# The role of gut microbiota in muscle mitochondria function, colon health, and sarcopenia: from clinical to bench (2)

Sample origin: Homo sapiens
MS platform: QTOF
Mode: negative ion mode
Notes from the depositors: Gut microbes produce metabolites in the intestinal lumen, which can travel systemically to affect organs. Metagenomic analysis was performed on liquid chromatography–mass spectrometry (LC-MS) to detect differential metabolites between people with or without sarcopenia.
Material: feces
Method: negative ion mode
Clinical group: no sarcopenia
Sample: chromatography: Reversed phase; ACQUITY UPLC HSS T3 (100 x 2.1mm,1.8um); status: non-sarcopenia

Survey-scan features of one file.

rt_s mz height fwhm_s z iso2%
403 166.865 2.5e2 3 - -
404 253.826 3.0e2 6 - -
404 503.335 3.5e2 2 - -
404 326.013 3.5e2 4 - -
404 385.204 3.0e2 3 - -
405 283.153 3.1e2 5 - -
406 222.830 4.0e2 20 - -
406 182.930 2.6e2 3 - -
407 498.288 1.0e3 3 - -
407 195.933 9.3e2 123 - -
408 192.958 1.1e3 96 - -
408 515.266 6.2e2 4 - -
408 155.866 2.8e2 4 - -
408 257.175 3.5e2 13 - -
408 143.991 3.2e2 10 - -
408 768.860 2.9e2 9 - -
409 377.200 3.1e2 4 - -
409 634.888 3.1e2 10 - -
409 509.346 4.7e2 2 - -
410 357.173 5.0e2 11 - -
411 331.247 5.3e2 3 - -
411 551.302 3.6e2 4 - -
411 364.938 3.0e2 10 - -
411 391.284 5.8e2 9 - -
411 387.970 5.1e2 2 - -
412 312.105 5.4e2 2 - -
412 490.264 4.1e2 6 - -
412 189.861 3.4e2 6 - -
412 243.790 3.1e2 9 - -
412 432.258 3.1e2 2 - -
413 379.187 4.2e2 2 - -
413 981.016 3.1e2 14 - -
413 377.138 3.0e2 2 - -
413 443.255 5.0e2 3 - -
414 197.929 3.0e2 6 - -
415 311.186 1.0e3 3 - -
415 469.225 5.1e2 8 - -
415 94.981 3.5e2 4 - -
415 187.134 5.2e2 5 - -
416 417.321 1.1e3 67 - -
416 500.297 8.0e2 3 - -
416 141.128 2.7e2 4 - -
416 471.241 7.3e2 4 - -
418 511.301 1.1e3 3 1 -
418 360.144 7.8e2 2 - -
418 197.962 2.6e2 5 - -
418 297.149 7.6e2 3 - -
418 211.000 3.2e2 8 - -
418 533.283 3.1e2 2 - -
418 418.324 2.7e2 4 - -
419 175.051 4.3e2 2 - -
420 355.118 7.9e2 3 - -
420 225.111 4.3e2 2 - -
420 301.097 2.8e2 2 - -
420 285.206 3.9e2 2 - -
422 257.175 7.6e2 4 - -
422 499.916 3.1e2 11 - -
422 405.262 5.9e2 3 - -
422 329.232 3.9e2 5 - -
422 399.219 2.9e2 4 - -
422 364.936 2.8e2 3 - -
423 173.013 4.2e2 64 - -
424 145.865 4.5e2 55 - -
424 101.002 2.7e2 7 - -
424 381.171 2.7e2 2 - -
424 410.230 7.6e2 6 - -
424 498.288 4.8e2 3 - -
424 315.253 4.7e2 2 - -
424 206.975 2.7e2 3 - -
425 391.285 1.2e3 4 - -
425 451.305 5.6e2 3 - -
425 427.262 3.8e2 2 - -
425 405.240 4.3e2 4 - -
426 432.259 4.6e2 7 - -
426 429.284 4.0e2 6 - -
426 403.270 3.8e2 2 - -
426 143.991 2.7e2 4 - -
427 198.907 6.5e2 126 - -
427 218.006 2.6e2 5 - -
428 377.199 8.9e2 4 - -
428 313.237 4.4e2 10 - -
428 593.332 6.0e2 3 - -
428 417.264 5.5e2 3 - -
428 955.968 5.3e2 356 - -
429 511.362 4.8e2 8 - -
429 222.830 3.7e2 9 - -
429 487.319 3.7e2 8 - -
429 224.827 3.3e2 8 - -
429 511.301 7.3e2 2 - -
429 101.002 3.9e2 4 - -
429 527.303 3.8e2 5 - -
429 981.015 2.6e2 6 - -
430 410.230 8.2e2 3 - -
430 155.144 7.7e2 38 - -
430 270.974 4.0e2 19 - -
430 634.888 2.8e2 10 - -
430 241.180 2.6e2 2 - -
431 356.170 4.6e2 3 - -
431 487.340 5.9e2 3 - -
431 269.248 3.4e2 11 - -
432 267.123 1.2e3 3 - -
432 513.288 3.1e2 4 - -
433 471.310 4.6e2 2 - -
433 429.259 3.4e2 2 - -
433 499.916 3.0e2 9 - -
433 770.862 2.8e2 10 - -
433 427.260 1.2e3 4 - -
433 550.109 4.9e2 3 - -
433 552.109 4.6e2 3 - -
433 495.330 3.5e2 2 - -
433 474.245 3.4e2 2 - -
434 425.246 5.9e2 3 - -
434 432.259 4.4e2 2 - -
434 257.176 4.4e2 3 - -
435 191.858 2.7e2 6 - -
436 427.214 6.6e2 5 - -
436 101.002 4.1e2 12 - -
437 194.955 4.4e2 12 - -
437 487.341 4.0e2 3 - -
438 381.171 6.5e2 6 - -
438 287.222 6.3e2 2 - -
438 209.903 4.0e2 4 - -
439 170.887 8.1e2 52 - -
439 110.984 4.0e2 33 - -
439 768.861 3.1e2 13 - -
439 297.167 2.9e2 6 - -
439 634.888 3.4e2 7 - -
439 495.330 3.1e2 4 - -
439 206.974 2.8e2 4 - -
440 211.946 9.7e2 13 - -
440 450.322 4.6e2 2 - -
440 514.311 4.6e2 2 - -
440 269.248 3.6e2 11 - -
440 224.826 2.6e2 4 - -
440 216.880 1.1e3 50 - -
440 143.991 3.0e2 5 - -
440 247.892 2.7e2 2 - -
441 321.206 8.2e2 4 - -
441 172.884 5.3e2 54 - -
441 499.917 3.3e2 4 - -
442 393.194 4.2e2 7 - -
442 650.864 2.6e2 6 - -
443 189.861 3.8e2 11 - -
443 211.000 4.1e2 29 - -
443 214.152 3.0e2 4 - -
444 351.230 1.2e3 5 - -
444 210.950 1.0e3 13 - -
444 405.284 3.9e2 2 - -
444 193.815 3.5e2 26 - -
444 171.103 3.2e2 7 - -
444 465.315 4.0e2 4 - -
444 509.308 2.9e2 4 - -
445 199.902 4.8e2 40 - -
445 353.227 3.9e2 3 - -
445 169.159 7.9e2 34 - -
445 493.313 2.7e2 6 - -
446 378.248 7.1e2 5 - -
446 381.171 4.6e2 6 - -
446 529.866 3.0e2 21 - -
447 495.329 3.0e2 4 - -
447 634.888 3.0e2 10 - -
448 554.123 7.3e2 3 - -
448 449.243 7.1e2 4 - -
448 311.222 4.5e2 12 - -
448 487.271 4.3e2 2 - -
448 293.175 2.4e2 3 - -
448 399.183 6.4e2 5 - -
448 511.233 3.9e2 2 - -
450 222.829 3.1e2 2 - -
450 199.133 3.1e2 4 - -
450 353.102 5.2e2 2 - -
450 199.902 3.1e2 3 - -
451 101.002 4.4e2 46 - -
451 770.861 3.0e2 13 - -
451 287.222 9.3e2 5 - -
451 477.320 6.2e2 4 - -
452 378.248 5.3e2 3 - -
452 197.962 3.3e2 27 - -
452 351.229 7.6e2 3 - -
452 549.272 3.2e2 2 - -
453 552.125 1.1e3 3 1 92
453 449.243 7.8e2 3 - -
453 555.220 3.6e2 2 - -
453 518.145 2.8e2 2 - -
453 500.912 2.3e2 2 - -
453 476.261 1.2e3 3 - -
453 473.286 9.6e2 4 1 -
453 573.194 3.8e2 3 - -
453 511.234 3.7e2 2 - -
453 552.247 3.4e2 2 - -
453 472.253 2.9e2 3 - -
454 270.974 3.9e2 20 - -
454 218.006 2.7e2 3 - -
454 211.133 4.0e2 3 - -
455 488.237 8.8e2 3 - -
455 172.884 5.0e2 44 - -
455 436.335 1.3e3 3 - -
455 434.265 1.1e3 3 - -
455 437.341 8.3e2 3 - -
456 499.330 4.8e2 3 - -
